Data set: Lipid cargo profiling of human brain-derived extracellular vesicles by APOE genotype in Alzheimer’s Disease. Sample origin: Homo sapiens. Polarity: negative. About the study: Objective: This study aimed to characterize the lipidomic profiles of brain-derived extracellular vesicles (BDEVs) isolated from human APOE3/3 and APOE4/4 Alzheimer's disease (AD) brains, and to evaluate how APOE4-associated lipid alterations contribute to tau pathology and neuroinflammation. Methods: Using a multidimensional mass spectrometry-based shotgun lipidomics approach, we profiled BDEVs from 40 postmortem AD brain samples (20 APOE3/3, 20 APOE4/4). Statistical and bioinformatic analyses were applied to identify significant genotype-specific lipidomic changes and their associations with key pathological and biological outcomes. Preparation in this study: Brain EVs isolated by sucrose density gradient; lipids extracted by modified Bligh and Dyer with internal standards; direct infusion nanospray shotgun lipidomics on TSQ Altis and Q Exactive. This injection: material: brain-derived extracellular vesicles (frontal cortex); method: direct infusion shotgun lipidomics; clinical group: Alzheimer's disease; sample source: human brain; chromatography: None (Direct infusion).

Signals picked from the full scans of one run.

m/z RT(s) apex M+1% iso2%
577.456 136 2.2e5 - -
778.903 136 2.1e5 - -
926.429 136 2.1e5 - -
678.909 136 2.1e5 - -
684.946 136 2.1e5 - -
641.949 136 2.0e5 - -
893.433 136 2.0e5 - -
590.952 136 1.9e5 - -
890.934 136 1.9e5 - -
810.440 136 1.9e5 - -
691.947 136 1.9e5 - -
645.913 136 1.8e5 - -
708.939 136 1.8e5 - -
650.944 136 1.7e5 - -
601.953 136 1.7e5 - -
800.934 136 1.7e5 50 -
728.906 136 1.7e5 - -
734.942 136 1.7e5 - -
861.896 136 1.7e5 - -
595.916 136 1.7e5 - -
790.940 136 1.6e5 - -
968.946 136 1.6e5 - -
761.902 136 1.6e5 - -
811.899 136 1.6e5 - -
695.910 136 1.6e5 - -
600.947 136 1.6e5 - -
933.924 136 1.5e5 - -
628.912 136 1.5e5 - -
780.952 136 1.5e5 - -
961.890 136 1.5e5 - -
688.950 136 1.4e5 - -
911.893 136 1.4e5 - -
551.956 136 1.4e5 - -
956.924 136 1.4e5 - -
943.429 136 1.4e5 - -
791.939 136 1.3e5 - -
759.436 136 1.3e5 - -
878.897 136 1.3e5 - -
828.900 136 1.3e5 - -
860.436 136 1.2e5 - -
924.930 136 1.2e5 - -
950.925 136 1.2e5 - -
651.950 136 1.2e5 - -
574.958 136 1.2e5 - -
944.889 136 1.2e5 - -
809.434 136 1.1e5 - -
668.447 136 1.1e5 - -
978.890 136 1.1e5 - -
992.421 136 1.1e5 - -
844.895 136 1.1e5 - -
585.454 136 1.1e5 - -
883.928 136 1.0e5 - -
894.892 136 1.0e5 - -
740.943 136 1.0e5 - -
840.937 136 1.0e5 - -
928.894 136 1.0e5 - -
745.907 136 1.0e5 - -
917.930 136 9.9e4 - -
627.453 137 1.4e5 - -
818.550 138 1.0e5 - -
794.548 138 4.5e6 48 31
885.551 138 4.4e6 55 15
765.569 138 1.8e6 47 -
768.532 138 1.7e6 43 33
737.538 138 8.8e5 42 28
906.636 138 6.3e5 51 19
857.520 138 6.2e5 46 12
822.580 138 5.9e5 - -
766.517 138 5.6e5 - -
597.430 138 5.4e5 39 24
838.562 138 5.2e5 - -
883.535 138 5.1e5 52 -
836.542 138 4.9e5 - -
847.647 138 4.0e5 44 41
792.533 138 4.0e5 49 -
904.620 138 3.8e5 60 -
628.545 138 3.4e5 - -
820.564 138 3.3e5 - -
750.546 138 3.2e5 53 -
777.566 138 3.1e5 47 -
775.550 138 2.9e5 30 -
599.501 138 2.8e5 - -
766.540 138 2.8e5 - -
763.554 138 2.7e5 49 -
991.919 138 2.7e5 - -
816.532 138 2.6e5 - -
720.941 138 2.5e5 - -
916.657 138 2.5e5 55 -
768.569 138 2.5e5 33 -
716.525 138 2.4e5 43 -
742.540 138 2.4e5 50 -
863.567 138 2.4e5 67 -
726.545 138 2.2e5 52 -
862.655 138 2.2e5 62 -
861.551 138 2.1e5 - -
554.954 138 2.1e5 - -
793.601 138 2.0e5 - -
860.640 138 1.9e5 - -
849.663 138 1.8e5 54 -
931.520 138 1.7e5 - -
844.645 138 1.7e5 - -
673.264 138 1.7e5 - -
700.529 138 1.6e5 - -
744.557 138 1.6e5 - -
817.936 138 1.6e5 - -
821.632 138 1.6e5 - -
813.550 138 1.6e5 - -
740.501 138 1.5e5 64 -
893.623 138 1.4e5 - -
620.946 138 1.4e5 - -
848.545 138 1.3e5 - -
760.949 138 1.3e5 - -
770.937 138 1.1e5 - -
993.426 138 1.1e5 - -
974.923 138 1.1e5 - -
788.945 138 1.1e5 - -
601.499 138 1.1e5 - -
685.610 138 1.0e5 - -
833.519 138 1.0e5 - -
565.440 139 2.8e6 38 28
675.942 139 7.8e5 50 -
888.625 139 7.8e5 53 -
925.927 139 6.2e5 - -
942.928 139 5.2e5 - -
908.926 139 4.9e5 - -
809.938 139 4.5e5 - -
701.513 139 4.0e5 - -
693.445 139 3.9e5 - -
773.535 139 3.7e5 65 34
593.451 139 3.3e5 - -
902.641 139 3.0e5 - -
712.487 139 2.9e5 - -
624.955 139 2.9e5 - -
761.518 139 2.8e5 - -
842.593 139 2.8e5 60 -
558.956 139 2.6e5 - -
776.943 139 2.5e5 - -
724.487 139 2.3e5 - -
976.425 139 2.2e5 - -
700.941 139 2.2e5 - -
959.424 139 2.2e5 99 -
859.430 139 2.2e5 - -
850.931 139 2.1e5 - -
750.938 139 2.1e5 - -
841.932 139 2.1e5 - -
891.927 139 2.1e5 - -
860.943 139 2.0e5 - -
727.004 139 1.9e5 74 -
658.951 139 1.9e5 - -
574.479 139 1.9e5 54 -
932.652 139 1.9e5 65 -
921.852 139 1.9e5 - -
711.981 139 1.9e5 - -
824.576 139 1.8e5 48 -
802.561 139 1.8e5 - -
918.636 139 1.8e5 43 -
784.551 139 1.7e5 44 -
581.435 139 1.7e5 37 -
920.652 139 1.7e5 - -
591.952 139 1.7e5 - -
900.928 139 1.7e5 - -
791.940 139 1.6e5 - -
713.997 139 1.6e5 47 -
656.576 139 1.6e5 - -
846.550 139 1.5e5 - -
867.933 139 1.5e5 - -
878.605 139 1.5e5 - -
741.944 139 1.5e5 - -
824.939 139 1.4e5 - -
699.497 139 1.4e5 - -
711.905 139 1.4e5 - -
960.938 139 1.4e5 - -
840.577 139 1.4e5 - -
836.946 139 1.3e5 - -
856.931 139 1.3e5 - -
983.921 139 1.3e5 - -
745.504 139 1.3e5 - -
575.958 139 1.3e5 - -
698.974 139 1.2e5 93 -
724.947 139 1.2e5 - -
770.954 139 1.2e5 - -
976.931 139 1.2e5 - -
857.933 139 1.2e5 - -
833.931 139 1.2e5 - -
874.932 139 1.1e5 - -
904.656 139 1.1e5 58 -
791.556 139 1.1e5 - -
806.534 139 1.1e5 - -
783.934 139 1.1e5 - -
630.541 139 1.1e5 - -
709.441 139 1.1e5 - -
630.961 139 1.0e5 - -
917.541 139 1.0e5 - -
710.952 139 1.0e5 - -
774.939 139 1.0e5 - -
809.517 139 9.8e4 - -
957.926 139 9.7e4 - -
599.427 145 1.1e5 - -
790.538 147 1.0e5 - -
849.644 149 2.0e5 - -
798.552 149 1.5e5 - -
717.528 149 1.2e5 - -
852.507 152 1.8e5 44 50
743.543 152 1.2e5 - -
788.546 156 8.2e6 - -
786.530 156 2.3e6 - -
835.534 156 2.0e6 46 19
810.530 156 1.0e6 46 -
790.554 156 8.9e5 14 9
838.562 156 7.8e5 48 25
586.497 156 4.8e5 - -
842.593 156 3.9e5 54 -
816.578 156 3.8e5 52 -
725.494 156 3.5e5 - -
775.550 156 3.5e5 - -
863.567 156 3.3e5 - -
861.551 156 2.7e5 53 -
813.550 156 2.6e5 - -
774.530 156 2.6e5 45 -
903.644 156 2.5e5 - -
888.564 156 2.2e5 - -
822.530 156 2.1e5 - -
931.520 156 2.1e5 - -
702.517 156 2.1e5 - -
778.570 156 2.0e5 - -
918.636 156 1.9e5 - -
699.498 156 1.9e5 47 -
802.562 156 1.9e5 41 -
767.543 156 1.7e5 - -
673.482 156 1.7e5 - -
909.551 156 1.6e5 - -
809.552 156 1.6e5 42 -
747.499 156 1.5e5 - -
640.347 156 1.4e5 - -
933.537 156 1.4e5 - -
849.549 156 1.4e5 - -
711.981 156 1.4e5 - -
685.611 156 1.4e5 - -
780.517 156 1.4e5 40 -
818.550 156 1.4e5 - -
808.512 156 1.3e5 - -
933.655 156 1.3e5 62 -
558.333 156 1.3e5 - -
917.542 156 1.3e5 - -
859.534 156 1.3e5 - -
809.517 156 1.2e5 - -
794.602 156 1.2e5 - -
784.510 156 1.2e5 - -
723.982 156 1.2e5 - -
901.547 156 1.2e5 - -
819.519 156 1.2e5 70 -
852.576 156 1.2e5 - -
698.974 156 1.1e5 - -
908.643 156 1.1e5 - -
886.608 156 1.1e5 51 -
821.536 156 1.1e5 - -
769.504 156 1.0e5 - -
699.981 156 1.0e5 - -
949.567 156 1.0e5 - -
681.504 156 9.8e4 - -
782.533 156 9.7e4 - -
848.653 156 1.9e5 - -
726.502 162 2.0e5 - -
817.581 162 1.9e5 - -
673.482 162 1.2e5 - -
723.480 162 1.1e5 - -
808.513 162 1.0e5 - -
752.501 162 1.0e5 - -
780.535 162 1.0e5 40 -
788.545 170 9.4e6 47 10
794.548 170 6.7e6 48 31
885.551 170 6.7e6 55 17
986.840 170 4.5e6 17 2
834.530 170 3.0e6 77 -
600.513 170 2.8e6 38 29
786.530 170 2.6e6 47 -
952.838 170 2.5e6 16 -
765.569 170 2.5e6 47 27
768.532 170 2.4e6 44 30
886.846 170 1.7e6 16 -
737.538 170 1.2e6 42 27
888.625 170 1.1e6 52 -
810.530 170 1.1e6 49 -
920.848 170 1.0e6 - -
857.520 170 1.0e6 52 14
747.519 170 9.6e5 43 -
838.561 170 9.2e5 49 25
814.562 170 8.9e5 51 -
598.498 170 8.8e5 45 29
760.514 170 8.8e5 50 17
766.517 170 8.5e5 43 27
906.636 170 8.3e5 56 -
972.836 170 8.3e5 21 30
671.268 170 8.3e5 36 32
883.535 170 8.1e5 49 -
822.580 170 7.7e5 47 29
682.592 170 7.3e5 41 25
572.482 170 6.5e5 37 35
749.535 170 6.2e5 71 -
792.533 170 6.2e5 44 -
904.620 170 6.2e5 49 -
847.647 170 6.0e5 - -
701.514 170 6.0e5 41 9
812.546 170 5.8e5 45 -
852.844 170 5.2e5 - -
773.535 170 5.0e5 24 28
820.564 170 4.9e5 57 29
816.578 170 4.7e5 40 -
777.566 170 4.6e5 50 16
766.540 170 4.5e5 34 -
628.545 170 4.5e5 38 26
902.641 170 4.3e5 - -
820.854 170 4.1e5 - -
725.495 170 3.9e5 74 -
679.508 170 3.9e5 45 -
775.550 170 3.8e5 - -
824.546 170 3.7e5 61 -
842.593 170 3.7e5 61 -
816.532 170 3.6e5 59 37
808.549 170 3.6e5 44 28
916.656 170 3.5e5 53 -
763.553 170 3.4e5 - -
861.551 170 3.4e5 50 -
863.567 170 3.3e5 52 -
742.540 170 3.3e5 53 -
892.620 170 3.2e5 57 -
800.546 170 3.0e5 49 -
712.487 170 2.9e5 84 -
793.600 170 2.9e5 - -
716.524 170 2.8e5 47 -
764.524 170 2.8e5 43 -
726.545 170 2.8e5 52 -
862.655 170 2.8e5 59 41
849.663 170 2.7e5 47 31
844.564 170 2.6e5 47 67
724.487 170 2.6e5 78 -
860.640 170 2.6e5 49 -
931.520 170 2.5e5 56 -
844.644 170 2.5e5 - -
684.607 170 2.5e5 - -
932.651 170 2.5e5 - -
629.492 170 2.5e5 39 -
920.651 170 2.5e5 54 -
936.940 170 2.5e5 - -
970.942 170 2.4e5 26 -
771.519 170 2.3e5 - -
700.529 170 2.3e5 37 -
784.551 170 2.3e5 44 -
774.530 170 2.3e5 61 -
699.498 170 2.3e5 - -
711.480 170 2.3e5 67 -
870.948 170 2.1e5 - -
740.501 170 2.1e5 - -
848.545 170 2.1e5 61 -
992.925 170 2.1e5 - -
844.609 170 2.0e5 60 -
821.632 170 2.0e5 57 -
938.834 170 2.0e5 - -
673.482 170 2.0e5 41 -
721.504 170 2.0e5 - -
587.501 170 2.0e5 - -
656.576 170 1.9e5 54 29
747.499 170 1.9e5 - -
926.935 170 1.9e5 25 -
744.556 170 1.9e5 - -
941.807 170 1.8e5 54 31
802.562 170 1.8e5 66 -
909.552 170 1.8e5 47 -
866.593 170 1.8e5 60 -
975.923 170 1.8e5 - -
878.604 170 1.8e5 44 -
657.524 170 1.7e5 48 -
693.472 170 1.7e5 - -
918.636 170 1.7e5 73 -
833.519 170 1.7e5 - -
822.529 170 1.7e5 61 -
933.536 170 1.7e5 59 -
758.535 170 1.6e5 49 -
806.532 170 1.6e5 62 46
659.551 170 1.6e5 - -
722.514 170 1.5e5 - -
904.656 170 1.5e5 - -
745.504 170 1.5e5 - -
640.348 170 1.5e5 - -
759.519 170 1.5e5 - -
796.515 170 1.4e5 - -
802.520 170 1.4e5 - -
917.541 170 1.4e5 53 -
723.480 170 1.4e5 72 -
868.952 170 1.3e5 - -
588.495 170 1.3e5 53 -
840.533 170 1.3e5 - -
651.477 170 1.3e5 30 -
808.512 170 1.3e5 - -
580.326 170 1.3e5 - -
636.353 170 1.2e5 - -
819.519 170 1.2e5 68 -
780.517 170 1.2e5 - -
901.547 170 1.2e5 - -
842.548 170 1.2e5 - -
